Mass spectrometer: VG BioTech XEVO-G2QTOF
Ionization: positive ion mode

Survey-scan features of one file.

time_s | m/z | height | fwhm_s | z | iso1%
752 | 351.182 | 2.7e2 | 0 | - | -
752 | 557.083 | 5.0e2 | 1 | - | -
752 | 254.153 | 4.0e2 | 1 | - | -
752 | 207.157 | 3.2e2 | 1 | - | -
752 | 242.287 | 3.1e2 | 2 | - | -
752 | 289.146 | 4.6e2 | 0 | 1 | 15
752 | 351.193 | 2.8e2 | 2 | - | -
753 | 558.104 | 4.5e2 | 1 | - | -
753 | 171.153 | 2.7e2 | 1 | - | -
753 | 354.409 | 5.2e2 | 1 | - | -
753 | 558.093 | 3.6e2 | 1 | - | -
753 | 335.195 | 3.5e2 | 1 | - | -
753 | 104.109 | 4.1e2 | 1 | - | -
753 | 354.406 | 4.8e2 | 1 | - | -
754 | 207.159 | 4.1e2 | 1 | - | -
754 | 367.193 | 3.2e2 | 2 | - | -
754 | 365.174 | 3.7e2 | 2 | - | -
754 | 124.089 | 3.7e2 | 2 | - | -
754 | 525.214 | 3.0e2 | 1 | - | -
754 | 171.149 | 5.3e2 | 5 | - | -
754 | 557.098 | 5.2e2 | 1 | - | -
754 | 536.161 | 3.9e2 | 3 | - | -
754 | 242.283 | 2.8e2 | 1 | - | -
754 | 525.226 | 3.8e2 | 1 | 1 | 30
755 | 349.179 | 5.2e2 | 5 | - | -
755 | 225.169 | 4.6e2 | 2 | - | -
755 | 128.109 | 3.1e2 | 2 | - | -
755 | 289.148 | 3.7e2 | 1 | - | -
755 | 202.180 | 3.0e2 | 1 | - | -
755 | 182.189 | 4.7e2 | 1 | - | -
756 | 236.144 | 5.6e2 | 2 | - | -
756 | 182.191 | 4.9e2 | 1 | - | -
756 | 557.093 | 4.8e2 | 1 | - | -
756 | 207.161 | 3.1e2 | 1 | - | -
756 | 225.168 | 5.4e2 | 1 | - | -
756 | 111.091 | 3.2e2 | 2 | - | -
757 | 226.177 | 3.2e2 | 1 | - | -
757 | 245.107 | 4.0e2 | 1 | - | -
757 | 103.955 | 2.9e2 | 1 | - | -
757 | 236.963 | 4.8e2 | 1 | - | -
757 | 207.158 | 3.1e2 | 2 | - | -
757 | 349.180 | 3.9e2 | 3 | - | -
757 | 124.084 | 3.6e2 | 2 | - | -
757 | 226.179 | 3.2e2 | 1 | - | -
758 | 236.140 | 4.5e2 | 3 | - | -
758 | 254.154 | 4.9e2 | 1 | - | -
758 | 225.164 | 3.0e2 | 1 | - | -
758 | 189.958 | 2.8e2 | 2 | - | -
758 | 525.218 | 3.5e2 | 3 | - | -
758 | 236.958 | 3.1e2 | 1 | - | -
758 | 525.230 | 2.7e2 | 2 | - | -
759 | 202.182 | 2.8e2 | 1 | - | -
759 | 128.108 | 5.1e2 | 2 | - | -
759 | 289.140 | 6.3e2 | 3 | - | -
759 | 111.091 | 3.9e2 | 1 | - | -
759 | 103.132 | 2.7e2 | 1 | - | -
760 | 363.156 | 2.9e2 | 1 | - | -
760 | 234.962 | 5.4e2 | 6 | - | -
760 | 171.148 | 4.4e2 | 4 | - | -
760 | 335.199 | 4.3e2 | 5 | - | -
760 | 349.174 | 3.3e2 | 1 | - | -
761 | 236.145 | 3.0e2 | 1 | - | -
761 | 251.186 | 3.6e2 | 1 | - | -
761 | 351.195 | 5.2e2 | 3 | - | -
762 | 365.171 | 3.4e2 | 1 | - | -
762 | 124.090 | 2.8e2 | 1 | - | -
762 | 351.188 | 2.9e2 | 1 | - | -
762 | 130.157 | 3.4e2 | 1 | - | -
762 | 231.099 | 2.7e2 | 1 | - | -
762 | 363.155 | 2.9e2 | 1 | - | -
763 | 367.190 | 3.1e2 | 1 | - | -
763 | 234.967 | 6.2e2 | 0 | - | -
763 | 207.161 | 3.1e2 | 1 | - | -
763 | 335.194 | 3.9e2 | 1 | - | -
763 | 158.118 | 3.1e2 | 3 | - | -
763 | 153.138 | 4.4e2 | 3 | - | -
763 | 365.162 | 2.9e2 | 2 | - | -
764 | 124.086 | 6.4e2 | 5 | - | -
764 | 525.213 | 2.9e2 | 1 | - | -
765 | 171.150 | 4.6e2 | 3 | - | -
765 | 349.180 | 3.8e2 | 2 | - | -
765 | 363.153 | 2.8e2 | 1 | - | -
765 | 234.964 | 4.5e2 | 3 | - | -
765 | 143.122 | 3.6e2 | 1 | - | -
765 | 289.141 | 5.0e2 | 1 | - | -
765 | 251.183 | 3.3e2 | 1 | - | -
765 | 525.227 | 3.0e2 | 2 | - | -
765 | 224.158 | 3.8e2 | 1 | - | -
765 | 525.234 | 3.4e2 | 2 | - | -
766 | 236.964 | 4.7e2 | 1 | - | -
766 | 367.197 | 2.8e2 | 2 | - | -
766 | 171.146 | 3.4e2 | 2 | - | -
766 | 135.079 | 3.5e2 | 1 | - | -
766 | 497.232 | 3.4e2 | 1 | - | -
766 | 172.984 | 2.9e2 | 1 | - | -
766 | 336.922 | 2.9e2 | 2 | - | -
766 | 391.041 | 2.8e2 | 1 | - | -
766 | 110.008 | 7.0e2 | 1 | - | -
766 | 125.972 | 6.6e2 | 0 | - | -
766 | 142.086 | 6.4e2 | 1 | - | -
766 | 411.098 | 6.1e2 | 1 | - | -
766 | 453.212 | 5.2e2 | 1 | - | -
766 | 121.063 | 4.8e2 | 1 | - | -
766 | 94.545 | 4.0e2 | 1 | - | -
766 | 250.126 | 3.5e2 | 1 | - | -
766 | 132.138 | 3.1e2 | 1 | - | -
766 | 88.076 | 3.0e2 | 1 | - | -
766 | 438.050 | 3.0e2 | 1 | - | -
766 | 73.531 | 3.0e2 | 1 | - | -
767 | 411.103 | 7.4e2 | 1 | - | -
767 | 249.124 | 7.1e2 | 1 | - | -
767 | 249.046 | 6.0e2 | 0 | - | -
767 | 132.531 | 6.0e2 | 1 | - | -
767 | 335.077 | 5.4e2 | 1 | - | -
767 | 221.993 | 5.1e2 | 2 | - | -
767 | 392.041 | 4.8e2 | 1 | - | -
767 | 455.131 | 4.3e2 | 1 | - | -
767 | 113.107 | 4.1e2 | 1 | - | -
767 | 158.117 | 4.0e2 | 2 | - | -
767 | 425.165 | 3.8e2 | 1 | - | -
767 | 351.070 | 3.5e2 | 1 | - | -
767 | 233.080 | 2.9e2 | 2 | - | -
767 | 138.055 | 6.1e2 | 1 | - | -
767 | 383.069 | 4.8e2 | 1 | - | -
767 | 113.102 | 4.2e2 | 3 | - | -
767 | 118.085 | 3.7e2 | 1 | - | -
767 | 393.052 | 3.6e2 | 1 | - | -
767 | 307.081 | 3.5e2 | 1 | - | -
767 | 156.041 | 3.1e2 | 0 | - | -
767 | 321.094 | 2.7e2 | 1 | - | -
767 | 382.928 | 5.3e2 | 2 | 1 | 38
767 | 203.564 | 4.8e2 | 1 | - | -
767 | 304.895 | 4.4e2 | 1 | - | -
767 | 221.999 | 3.7e2 | 1 | - | -
767 | 160.026 | 3.6e2 | 1 | - | -
767 | 399.040 | 5.0e2 | 1 | - | -
767 | 313.912 | 6.5e2 | 1 | - | -
767 | 282.998 | 5.1e2 | 1 | 1 | 21
767 | 449.108 | 3.9e2 | 2 | - | -
767 | 221.539 | 3.3e2 | 1 | - | -
767 | 136.063 | 3.1e2 | 2 | - | -
767 | 137.964 | 6.5e2 | 2 | - | -
767 | 341.901 | 6.1e2 | 1 | - | -
767 | 236.992 | 4.6e2 | 1 | - | -
767 | 648.209 | 3.7e2 | 2 | - | -
767 | 498.261 | 3.5e2 | 1 | - | -
767 | 127.039 | 7.4e2 | 1 | - | -
767 | 200.025 | 6.2e2 | 1 | - | -
767 | 447.046 | 5.0e2 | 1 | - | -
767 | 201.021 | 3.4e2 | 1 | - | -
767 | 465.167 | 3.4e2 | 1 | - | -
767 | 95.043 | 3.2e2 | 1 | - | -
767 | 309.015 | 2.9e2 | 1 | - | -
767 | 295.893 | 2.8e2 | 2 | - | -
767 | 220.538 | 7.4e2 | 1 | - | -
767 | 278.019 | 4.9e2 | 1 | - | -
767 | 152.032 | 4.3e2 | 1 | - | -
767 | 334.917 | 3.6e2 | 1 | - | -
767 | 182.023 | 4.9e2 | 1 | - | -
767 | 332.914 | 4.6e2 | 1 | - | -
767 | 153.036 | 4.1e2 | 1 | - | -
767 | 257.939 | 3.8e2 | 1 | - | -
767 | 176.971 | 3.1e2 | 1 | - | -
767 | 226.013 | 2.9e2 | 0 | - | -
767 | 272.005 | 2.9e2 | 1 | - | -
767 | 196.995 | 2.9e2 | 2 | - | -
768 | 154.965 | 7.1e2 | 1 | - | -
768 | 98.961 | 4.6e2 | 1 | - | -
768 | 132.531 | 6.9e2 | 2 | - | -
768 | 109.521 | 6.4e2 | 3 | - | -
768 | 498.256 | 3.9e2 | 1 | - | -
768 | 286.910 | 3.8e2 | 2 | - | -
768 | 100.509 | 3.5e2 | 2 | - | -
768 | 108.022 | 2.8e2 | 2 | - | -
768 | 251.137 | 7.4e2 | 2 | - | -
768 | 144.987 | 5.9e2 | 2 | - | -
768 | 89.507 | 5.3e2 | 2 | - | -
768 | 497.253 | 4.2e2 | 2 | - | -
768 | 165.985 | 3.9e2 | 1 | - | -
768 | 125.969 | 3.8e2 | 2 | - | -
768 | 99.512 | 6.8e2 | 2 | - | -
768 | 176.953 | 6.2e2 | 2 | - | -
768 | 92.503 | 5.8e2 | 1 | - | -
768 | 99.969 | 5.6e2 | 1 | - | -
768 | 117.958 | 4.0e2 | 1 | - | -
768 | 143.981 | 7.2e2 | 2 | - | -
768 | 313.906 | 5.8e2 | 2 | - | -
768 | 113.518 | 5.3e2 | 2 | - | -
768 | 92.004 | 4.6e2 | 2 | - | -
768 | 231.975 | 3.9e2 | 2 | - | -
768 | 200.028 | 3.0e2 | 1 | - | -
768 | 167.012 | 6.9e2 | 2 | - | -
768 | 190.978 | 6.8e2 | 1 | - | -
768 | 180.006 | 4.2e2 | 2 | - | -
768 | 224.991 | 4.0e2 | 2 | - | -
768 | 125.988 | 3.7e2 | 1 | - | -
768 | 203.972 | 6.4e2 | 1 | - | -
768 | 289.981 | 5.2e2 | 2 | - | -
768 | 117.960 | 5.0e2 | 3 | - | -
768 | 102.033 | 4.2e2 | 3 | - | -
